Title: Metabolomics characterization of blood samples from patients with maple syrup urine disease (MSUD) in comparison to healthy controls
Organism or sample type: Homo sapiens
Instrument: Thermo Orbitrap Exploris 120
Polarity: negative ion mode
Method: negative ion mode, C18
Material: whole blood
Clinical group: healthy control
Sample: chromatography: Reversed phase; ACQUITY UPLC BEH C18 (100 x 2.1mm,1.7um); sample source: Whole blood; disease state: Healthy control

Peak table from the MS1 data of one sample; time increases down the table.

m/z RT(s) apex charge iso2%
524.9823 26 1.9e5 - -
319.0072 26 1.1e5 - -
472.9740 26 9.3e4 - -
246.9550 26 8.1e4 - -
363.8422 26 7.5e4 - -
121.0296 26 6.0e4 - -
354.0612 27 6.3e5 1 -
71.0138 27 5.9e5 - -
292.0810 27 3.9e5 - -
114.9330 27 3.9e5 - -
579.0270 27 3.7e5 - -
436.9562 27 3.3e5 - -
369.8762 27 3.2e5 - -
369.8939 27 3.0e5 - -
350.0012 27 2.9e5 1 -
445.9684 27 2.4e5 - -
479.0920 27 2.1e5 - -
508.9867 27 1.8e5 - -
247.0572 27 1.8e5 - -
444.9706 27 1.8e5 - -
275.8166 27 1.7e5 - -
551.1131 27 1.6e5 - -
244.9396 27 1.4e5 - -
463.9535 27 1.4e5 - -
275.0884 27 1.4e5 - -
116.0070 27 9.7e4 - -
452.9607 27 9.4e4 - -
295.8937 27 9.3e4 - -
113.9367 27 8.3e4 - -
494.9713 27 7.0e4 - -
446.9660 27 6.8e4 - -
200.9496 27 5.8e4 - -
434.9501 27 5.6e5 1 -
233.0779 27 4.0e5 - -
361.9219 27 3.1e5 - -
247.0936 27 2.8e5 - -
210.0285 27 1.9e5 - -
482.9613 27 1.9e5 - -
98.9559 27 1.9e5 - -
215.9367 27 1.4e5 - -
286.9715 27 1.2e5 - -
283.9567 27 7.6e4 - -
305.9143 27 6.3e4 - -
556.0233 27 6.1e4 - -
201.0709 27 5.5e4 - -
479.9486 27 6.1e5 1 -
287.9216 27 4.7e5 - -
349.0219 27 4.2e5 - -
311.8708 27 3.4e5 - -
318.5118 27 3.4e5 - -
422.0262 27 3.1e5 - -
517.9989 27 2.5e5 - -
319.0437 27 2.0e5 - -
326.9795 27 1.8e5 - -
417.9482 27 1.6e5 - -
436.9657 27 1.6e5 - -
171.9105 27 1.5e5 - -
517.0012 27 1.3e5 - -
348.0254 27 1.3e5 - -
289.9955 27 1.2e5 - -
383.8767 27 1.1e5 - -
467.0444 27 6.0e4 - -
261.0381 27 5.6e5 - -
405.9481 27 3.9e5 - -
362.9288 27 3.4e5 - -
343.9478 27 3.3e5 - -
331.9478 27 3.2e5 - -
356.9992 27 3.0e5 - -
638.0308 27 2.7e5 - -
284.9689 27 1.4e5 - -
345.9634 27 9.7e4 - -
301.9371 27 8.4e4 - -
351.9980 27 8.3e4 - -
140.0118 28 6.0e5 - -
138.8901 28 3.8e5 - -
354.9838 28 3.4e5 - -
427.0073 28 3.0e5 - -
315.0124 28 2.8e5 - -
269.9159 28 2.6e5 - -
98.9738 28 2.2e5 - -
244.0228 28 2.1e5 - -
300.0490 28 2.0e5 - -
286.9267 28 2.0e5 - -
136.0332 28 7.3e5 - -
161.0455 28 7.1e5 - -
193.0354 28 7.1e5 - -
99.9258 28 7.0e5 - -
156.9253 28 6.7e5 - -
75.0087 28 6.5e5 - -
286.9340 28 6.1e5 - -
369.9827 28 6.1e5 - -
174.0408 28 5.5e5 - -
216.8537 28 5.1e5 - -
102.0560 28 4.2e5 - -
343.9948 28 3.9e5 - -
209.0303 28 3.7e5 - -
131.0350 28 3.3e5 - -
304.0610 28 3.3e5 - -
163.0248 28 3.2e5 - -
217.0829 28 2.7e5 - -
226.9494 28 2.6e5 - -
360.9707 28 2.3e5 - -
66.0098 28 1.9e5 - -
72.9931 28 1.9e5 - -
73.0295 28 1.8e5 - -
204.0045 28 6.9e5 - -
356.9924 28 5.9e5 - -
384.9591 28 4.2e5 - -
147.9588 28 1.9e5 - -
152.8837 28 6.1e5 - -
150.8866 28 6.1e5 - -
390.9528 28 5.9e5 - -
392.9497 28 3.5e5 - -
374.9789 28 3.5e5 - -
498.8769 29 7.5e5 - -
364.8118 29 7.4e5 - -
348.8378 29 7.3e5 - -
362.8147 29 7.1e5 - -
272.9082 29 6.4e5 - -
442.9158 29 5.8e5 - -
500.8740 29 5.2e5 - -
131.0462 29 5.1e5 - -
181.9660 29 5.0e5 - -
274.9052 29 4.7e5 - -
468.8622 29 7.6e5 - -
156.0279 29 7.1e5 - -
372.8824 29 6.7e5 - -
476.9326 29 6.6e5 - -
214.9495 29 6.6e5 - -
280.9786 29 6.6e5 - -
282.9369 29 6.2e5 - -
298.9498 29 6.2e5 - -
484.8361 29 6.0e5 - -
198.9755 29 5.7e5 - -
486.8336 29 5.6e5 - -
120.9278 29 5.6e5 - -
506.9447 29 5.5e5 - -
306.8533 29 5.4e5 - -
470.8594 29 5.3e5 - -
206.0104 29 5.0e5 - -
74.0247 29 4.7e5 - -
568.8367 29 4.7e5 - -
426.9392 29 4.7e5 - -
380.9530 29 4.2e5 - -
314.8849 29 4.1e5 - -
197.9399 29 4.1e5 - -
398.8855 29 4.1e5 - -
566.8391 29 4.0e5 - -
227.1014 29 4.0e5 - -
478.9300 29 3.8e5 - -
213.0857 29 3.6e5 - -
454.8464 29 3.6e5 - -
462.9173 29 3.6e5 - -
274.8664 29 3.5e5 - -
450.9452 29 3.5e5 - -
404.8305 29 3.3e5 - -
230.9234 29 3.2e5 - -
382.9112 29 3.2e5 - -
374.8406 29 2.9e5 - -
364.9400 29 2.9e5 - -
282.9757 29 2.3e5 - -
284.9342 29 2.2e5 - -
392.9932 29 2.2e5 - -
333.0232 29 1.4e5 - -
590.8838 29 7.0e5 - -
494.9042 29 7.0e5 - -
330.8981 29 6.9e5 - -
612.9919 29 6.7e5 - -
510.8782 29 6.5e5 - -
426.8775 29 6.3e5 - -
516.9726 29 6.1e5 - -
532.9473 29 5.6e5 - -
213.0493 29 5.5e5 - -
600.9127 29 5.4e5 - -
630.9023 29 5.3e5 - -
522.9189 29 5.1e5 - -
606.8579 29 5.0e5 - -
604.9220 29 4.9e5 - -
406.9167 29 4.8e5 - -
494.8650 29 4.7e5 - -
562.9389 29 4.3e5 - -
322.9954 29 4.0e5 - -
608.8554 29 3.7e5 - -
478.9828 29 3.6e5 - -
390.9429 29 3.6e5 - -
410.9647 29 3.6e5 - -
452.9199 29 3.6e5 - -
518.9487 29 3.5e5 - -
524.9166 29 3.5e5 - -
614.9504 29 3.4e5 - -
300.9082 29 3.4e5 - -
308.9397 29 3.1e5 - -
324.9536 29 3.1e5 - -
620.8964 29 2.9e5 - -
340.9274 29 2.8e5 - -
508.9422 29 2.8e5 - -
412.8620 29 2.5e5 - -
202.0123 29 2.1e5 - -
414.8594 29 1.8e5 - -
229.0595 29 1.7e5 - -
